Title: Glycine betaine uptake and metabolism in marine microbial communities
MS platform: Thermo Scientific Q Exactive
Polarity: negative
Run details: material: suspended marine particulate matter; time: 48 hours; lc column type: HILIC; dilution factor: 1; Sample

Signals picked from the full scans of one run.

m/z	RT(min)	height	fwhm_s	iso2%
230.1043	0.40	2.8e5	10	-
188.0571	0.40	2.7e5	10	-
165.0773	0.40	2.7e5	10	-
174.0665	0.40	2.6e5	14	-
164.0821	0.40	2.5e5	15	-
94.0286	0.40	2.5e5	9	-
204.0885	0.40	2.3e5	15	-
137.0458	0.40	2.2e5	9	-
151.0617	0.40	1.9e5	9	-
149.0824	0.40	1.6e5	8	-
191.0567	0.40	1.5e5	7	-
122.0712	0.40	1.4e5	6	-
102.0548	0.40	1.3e5	8	-
158.0073	0.44	4.2e5	140	-
227.9858	0.44	1.9e5	10	-
82.9598	0.44	1.4e5	11	-
281.2485	0.44	1.0e5	12	-
76.9868	0.47	7.6e5	10	-
69.0081	0.47	5.9e5	12	-
93.0082	0.47	4.4e5	9	-
284.2678	0.55	3.6e5	102	-
61.0049	0.56	2.9e5	18	-
210.0781	0.58	3.8e5	17	-
230.1042	0.58	1.9e5	7	-
158.0715	0.58	1.9e5	23	-
243.0999	0.58	1.9e5	9	-
128.0090	0.58	9.7e4	6	-
60.9581	0.59	2.2e5	9	-
98.0235	0.61	4.3e5	185	-
60.9784	0.61	2.0e5	36	-
89.0231	0.61	1.1e5	7	-
88.0027	0.63	1.8e5	33	-
61.9982	0.64	2.2e5	6	-
227.9780	0.67	2.2e5	11	-
213.0732	0.67	1.7e5	7	-
61.0367	0.67	1.6e5	8	-
336.3274	0.67	1.3e5	25	-
154.0864	0.70	1.3e5	24	-
60.9566	0.72	3.0e5	40	-
128.0342	0.72	1.5e5	11	-
112.9844	0.72	1.0e5	10	-
61.0167	0.73	7.8e5	12	-
134.0349	0.73	7.1e5	4	-
150.0663	0.73	6.4e5	5	-
82.0286	0.73	6.4e5	7	-
125.0345	0.73	2.2e5	8	-
188.0932	0.73	2.1e5	18	-
152.0456	0.73	1.8e5	10	-
227.2013	0.73	1.5e5	32	-
157.0114	0.73	1.2e5	6	-
133.0509	0.75	7.5e5	4	-
68.0129	0.75	7.5e5	8	-
123.0553	0.75	6.6e5	17	-
111.0552	0.75	6.3e5	4	-
66.0085	0.75	5.8e5	12	-
76.9868	0.75	5.6e5	8	-
124.0505	0.75	5.5e5	8	-
122.0348	0.75	5.1e5	5	-
110.0348	0.75	5.1e5	7	-
95.0239	0.75	4.4e5	8	-
99.0188	0.75	4.2e5	8	-
134.0713	0.75	3.4e5	8	-
161.0823	0.75	2.4e5	25	-
227.9711	0.75	2.2e5	6	-
160.0620	0.75	2.0e5	22	-
165.0774	0.75	1.9e5	19	-
84.0191	0.75	1.9e5	8	-
184.0621	0.75	1.8e5	15	-
214.0803	0.77	2.3e5	32	-
164.0344	0.77	1.9e5	107	-
115.0389	0.78	1.6e5	9	-
60.8695	0.81	6.8e5	13	-
227.9672	0.81	2.2e5	12	-
188.9387	0.81	1.5e5	16	-
61.0099	0.81	1.4e5	7	-
281.2488	0.81	1.4e5	10	-
95.9790	0.83	1.5e5	20	-
61.0166	0.86	9.2e5	6	-
113.0345	0.86	1.1e5	16	-
107.0432	0.89	9.2e5	8	-
163.0616	0.89	9.1e5	8	-
121.0508	0.89	8.7e5	12	-
136.0505	0.89	8.6e5	8	-
105.0446	0.89	8.6e5	9	-
171.0668	0.89	8.3e5	5	-
159.0667	0.89	8.3e5	4	-
157.0510	0.89	8.0e5	4	-
118.0399	0.89	6.4e5	13	-
146.0714	0.89	4.3e5	12	-
95.0239	0.89	4.1e5	8	-
107.0239	0.89	4.1e5	9	-
149.0459	0.89	3.8e5	14	-
198.0779	0.89	3.8e5	8	-
189.0775	0.89	3.7e5	9	-
123.0665	0.89	3.2e5	7	-
108.0555	0.89	2.9e5	10	-
190.0728	0.89	2.2e5	12	-
119.0603	0.89	2.0e5	13	-
121.0396	0.89	2.0e5	19	-
203.0934	0.89	1.5e5	9	-
560.8757	0.89	1.4e5	23	-
141.0003	0.89	1.4e5	9	-
200.0571	0.89	1.2e5	9	-
82.9598	0.89	1.0e5	8	-
61.0030	0.92	2.9e5	10	-
125.0345	0.92	1.5e5	9	-
102.0548	0.92	1.2e5	16	-
200.0934	0.94	2.5e5	13	-
74.0234	0.94	2.1e5	6	-
227.9636	0.94	1.9e5	11	-
72.9919	0.94	1.3e5	9	-
60.9669	0.97	7.2e5	7	-
61.0173	0.97	5.3e5	12	-
60.9567	0.97	3.1e5	21	-
191.0933	0.97	2.3e5	7	-
204.0884	0.97	1.9e5	13	-
237.0891	0.97	1.8e5	9	-
119.0240	0.97	1.8e5	11	-
61.0065	0.99	1.3e5	8	-
167.0567	0.99	1.1e5	7	-
60.9783	1.00	2.6e5	22	-
160.0507	1.02	2.4e5	11	-
111.0188	1.02	1.7e5	5	-
115.0025	1.03	1.4e5	20	-
239.1397	1.03	1.0e5	8	-
115.0388	1.03	9.6e4	12	-
60.8695	1.05	7.2e5	8	-
174.0664	1.05	1.9e5	8	-
60.9666	1.06	7.7e5	12	-
188.9387	1.06	1.5e5	10	-
101.0344	1.10	1.4e5	11	-
128.0342	1.10	1.3e5	12	-
138.9093	1.10	1.2e5	4	-
227.9575	1.11	2.3e5	15	-
118.9257	1.11	1.2e5	41	-
228.9316	1.13	2.1e5	42	-
336.3273	1.13	1.4e5	8	-
122.9664	1.13	1.2e5	49	-
100.0028	1.13	1.1e5	18	-
123.9009	1.14	1.5e5	15	-
118.0399	1.16	8.8e5	4	-
144.0557	1.16	5.8e5	9	-
161.0824	1.16	3.0e5	17	-
60.9738	1.16	1.8e5	15	-
61.0173	1.18	3.6e5	8	-
154.0865	1.18	1.6e5	32	-
154.1319	1.18	1.2e5	6	-
147.0666	1.19	7.3e5	8	-
68.0129	1.19	6.7e5	5	-
122.0348	1.19	4.3e5	8	-
149.0459	1.19	3.7e5	18	-
60.9566	1.19	3.3e5	46	-
97.0395	1.19	2.0e5	19	-
210.0590	1.22	3.8e5	16	-
60.9782	1.22	2.4e5	22	-
311.1688	1.22	1.9e5	20	-
141.0004	1.22	1.2e5	15	-
227.2013	1.24	1.6e5	59	-
102.0548	1.24	1.5e5	11	-
61.0033	1.25	4.9e5	8	-
178.9022	1.25	1.1e5	8	-
185.0825	1.27	2.6e5	16	-
95.9789	1.27	1.7e5	20	-
167.0568	1.27	1.2e5	8	-
115.0386	1.27	1.1e5	6	-
188.9388	1.29	1.4e5	7	-
136.8906	1.29	1.1e5	10	-
239.1397	1.33	1.2e5	18	-
60.9571	1.36	3.2e5	17	-
67.0289	1.36	2.4e5	7	-
115.0025	1.36	1.1e5	9	-
136.0505	1.38	7.5e5	10	-
150.0663	1.38	6.7e5	7	-
162.0775	1.38	4.5e5	5	-
249.9701	1.38	3.9e5	93	-
216.0887	1.38	3.6e5	4	-
116.0242	1.38	3.4e5	6	-
228.0886	1.38	2.1e5	8	-
201.0776	1.38	1.9e5	12	-
201.0889	1.38	1.7e5	9	-
164.0821	1.38	1.5e5	10	-
61.0173	1.41	4.7e5	8	-
281.2489	1.41	1.0e5	11	-
188.9387	1.43	2.0e5	12	-
122.9664	1.44	1.5e5	23	-
61.0008	1.46	9.0e5	4	-
60.8695	1.46	8.0e5	4	-
256.2363	1.46	3.3e5	157	-
85.0283	1.46	3.1e5	54	-
560.8753	1.46	1.7e5	25	-
205.1592	1.47	2.2e5	35	-
74.0234	1.47	1.5e5	22	-
115.0389	1.47	1.2e5	17	-
227.9475	1.49	2.1e5	13	-
68.0129	1.50	7.1e5	6	-
60.8695	1.50	6.5e5	6	-
122.0348	1.50	5.2e5	7	-
97.0395	1.50	3.0e5	8	-
60.9782	1.52	3.1e5	28	-
311.1686	1.52	1.1e5	9	-
131.0352	1.54	9.3e5	6	-
150.0663	1.54	9.2e5	5	-
159.0667	1.54	8.8e5	8	-
147.0666	1.54	8.7e5	7	-
136.0505	1.54	8.5e5	6	-
186.0778	1.54	7.6e5	6	-
123.0552	1.54	7.2e5	6	-
144.0557	1.54	5.9e5	6	-
189.0775	1.54	5.6e5	6	-
175.0617	1.54	5.5e5	8	-
198.0779	1.54	5.3e5	13	-
172.0620	1.54	5.2e5	8	-
213.0882	1.54	4.2e5	8	-
134.0714	1.54	3.5e5	10	-
108.0555	1.54	3.4e5	8	-
149.0458	1.54	3.3e5	7	-
174.0777	1.54	3.0e5	8	-
123.0665	1.54	2.5e5	20	-
239.1057	1.54	2.3e5	20	-
336.3273	1.55	1.3e5	24	-
227.9442	1.57	2.2e5	13	-
61.0165	1.60	5.3e5	10	-
61.9984	1.60	2.0e5	25	-
88.0028	1.60	1.5e5	48	-
128.0342	1.60	1.0e5	14	-
61.0040	1.61	3.3e5	17	-
102.0548	1.61	1.6e5	36	-
105.0446	1.63	7.9e5	7	-
131.0353	1.63	6.3e5	6	-
120.0556	1.66	7.2e5	7	-
121.0508	1.66	6.9e5	6	-
145.0509	1.66	6.7e5	8	-
121.0397	1.66	1.2e5	6	-
317.1396	1.71	2.8e5	7	-
157.0115	1.72	1.4e5	8	-
227.9402	1.74	2.4e5	12	-
92.0494	1.74	1.9e5	106	-
145.0509	1.76	7.5e5	4	-
171.0667	1.76	5.7e5	4	-
311.1689	1.77	1.7e5	5	-
146.9650	1.77	1.2e5	13	-
241.1444	1.79	1.9e5	6	-
247.1701	1.82	1.5e5	7	-
154.0863	1.82	1.5e5	8	-
115.0389	1.82	1.2e5	11	-
162.9815	1.83	4.9e5	7	-
118.9914	1.83	2.7e5	5	-
162.9592	1.83	2.1e5	76	-
371.0772	1.83	1.5e5	6	-
90.0085	1.85	9.3e5	6	-
123.0552	1.85	8.0e5	4	-
150.0663	1.85	7.9e5	4	-
144.0557	1.85	7.9e5	5	-
198.0779	1.85	7.5e5	5	-
172.0621	1.85	7.3e5	5	-
162.0664	1.85	7.1e5	6	-
146.0714	1.85	6.7e5	4	-
122.0348	1.85	6.2e5	4	-
210.0781	1.85	6.2e5	6	-
213.0888	1.85	6.0e5	6	-
173.0825	1.85	5.8e5	5	-
189.0775	1.85	5.5e5	5	-
116.0243	1.85	5.3e5	6	-
177.0774	1.85	5.2e5	9	-
183.0668	1.85	4.9e5	6	-
200.0936	1.85	4.8e5	6	-
216.0887	1.85	4.7e5	6	-
225.0891	1.85	4.7e5	9	-
96.0555	1.85	4.7e5	4	-
162.0776	1.85	4.4e5	10	-
187.0619	1.85	4.2e5	5	-
119.0603	1.85	4.1e5	6	-
184.0621	1.85	3.9e5	5	-
160.0507	1.85	3.8e5	10	-
173.0460	1.85	3.6e5	6	-
165.0773	1.85	3.5e5	6	-
161.0824	1.85	3.5e5	9	-
202.0729	1.85	3.2e5	5	-
174.0777	1.85	3.1e5	9	-
121.0396	1.85	3.0e5	8	-
119.0239	1.85	3.0e5	9	-
190.0727	1.85	2.9e5	5	-
164.0820	1.85	2.7e5	7	-
188.0933	1.85	2.6e5	13	-
204.0885	1.85	2.6e5	6	-
297.1472	1.85	2.1e5	7	-
165.0401	1.85	1.2e5	5	-
87.0188	1.85	1.1e5	35	-
293.1759	1.87	6.2e5	9	-
229.1442	1.87	1.8e5	9	-
201.1489	1.87	1.6e5	8	-
60.8695	1.88	7.2e5	22	-
61.0055	1.88	2.2e5	10	-
123.9009	1.88	1.4e5	14	-
325.1845	1.90	1.1e5	8	-
401.0875	1.91	3.7e5	6	-
136.0505	1.93	6.5e5	5	-
187.1333	1.93	3.4e5	9	-
61.0270	1.93	2.7e5	23	-
149.0458	1.93	2.4e5	9	-
157.0510	1.94	7.9e5	5	-
131.0352	1.94	6.0e5	6	-
186.0778	1.94	5.5e5	5	-
175.0618	1.94	4.7e5	4	-
185.1539	1.94	4.0e5	8	-
185.0822	1.94	2.5e5	4	-
135.0554	1.94	2.4e5	11	-
201.0776	1.94	2.0e5	4	-
203.0934	1.94	1.7e5	12	-
201.0891	1.94	1.4e5	8	-
253.1445	1.98	2.4e5	10	-
146.0237	1.98	7.6e4	10	-
173.1175	2.01	6.1e5	8	-
283.6373	2.02	1.8e5	10	-
283.6291	2.02	1.8e5	14	-
213.1492	2.02	1.0e5	10	-
171.0667	2.04	7.9e5	8	-
148.0506	2.04	7.9e5	10	-
136.0505	2.04	7.5e5	9	-
130.0400	2.04	7.3e5	12	-
159.0667	2.04	7.0e5	10	-
162.0777	2.04	3.6e5	7	-
141.0005	2.04	3.3e5	10	-
80.0105	2.04	2.1e5	156	-
211.2826	2.04	1.6e5	5	-
227.9355	2.06	2.6e5	18	-
311.1689	2.06	1.7e5	11	-
92.0493	2.07	1.7e5	35	-
129.0909	2.07	1.2e5	8	-
60.8696	2.09	8.1e5	10	-
96.0079	2.09	1.6e5	10	-
199.1332	2.09	1.0e5	7	-
82.0286	2.10	7.9e5	7	-
111.0552	2.10	4.8e5	10	-
96.9588	2.10	4.4e5	4	-
159.1018	2.10	3.8e5	6	-
69.0081	2.10	3.7e5	5	-
60.9566	2.10	3.4e5	31	-
74.0235	2.10	2.0e5	6	-
102.0549	2.10	1.2e5	7	-
68.0129	2.12	6.6e5	10	-
110.0347	2.12	5.3e5	6	-
95.0239	2.12	4.9e5	10	-
99.0188	2.12	4.4e5	7	-
138.0662	2.12	4.1e5	15	-
112.9844	2.13	3.1e5	9	-
207.0117	2.13	1.9e5	8	-
95.9789	2.13	1.7e5	8	-
165.0400	2.15	2.4e5	6	-
227.9321	2.17	2.2e5	16	-
61.0052	2.20	1.8e5	8	-
99.9245	2.20	1.3e5	7	-
199.0066	2.23	2.0e5	5	-
215.1647	2.23	1.7e5	9	-
61.9984	2.25	2.4e5	7	-
111.0552	2.26	3.9e5	4	-
145.0860	2.26	2.7e5	7	-
137.0346	2.26	1.5e5	9	-
120.0556	2.28	8.9e5	3	-
60.8695	2.28	7.2e5	6	-
159.0668	2.28	7.0e5	5	-
131.0353	2.28	7.0e5	6	-
157.0511	2.28	6.9e5	6	-
118.0399	2.28	5.9e5	5	-
186.0779	2.28	5.6e5	5	-
180.0328	2.31	2.0e5	7	-
179.0342	2.32	2.8e5	6	-
201.1490	2.32	2.4e5	6	-
129.0546	2.34	2.2e5	6	-
281.2484	2.35	1.1e5	6	-
173.1175	2.37	1.5e5	8	-
311.1687	2.39	1.3e5	24	-
117.0910	2.39	8.7e4	12	-
60.8695	2.40	5.4e5	9	-
97.0395	2.40	1.9e5	19	-
242.1761	2.40	1.7e5	10	-
61.0169	2.42	5.7e5	19	-
138.0662	2.42	3.1e5	18	-
123.0665	2.42	2.5e5	18	-
193.0500	2.42	2.2e5	74	-
115.0389	2.42	1.3e5	24	-
171.1019	2.43	2.9e5	16	-
149.0598	2.43	2.4e5	6	-
147.0667	2.46	9.0e5	6	-
186.0779	2.46	8.9e5	6	-
123.0553	2.46	8.5e5	4	-
144.0557	2.46	8.0e5	6	-
136.0505	2.46	7.7e5	14	-
148.0506	2.46	6.9e5	15	-
146.0714	2.46	6.4e5	5	-
198.0779	2.46	6.3e5	7	-
122.0348	2.46	6.3e5	6	-
134.0349	2.46	5.9e5	6	-
162.0664	2.46	4.7e5	6	-
175.0617	2.46	4.7e5	17	-
225.0890	2.46	4.5e5	6	-
172.0621	2.46	4.5e5	6	-
177.0774	2.46	4.5e5	13	-
189.0775	2.46	4.4e5	6	-
173.0824	2.46	4.2e5	10	-
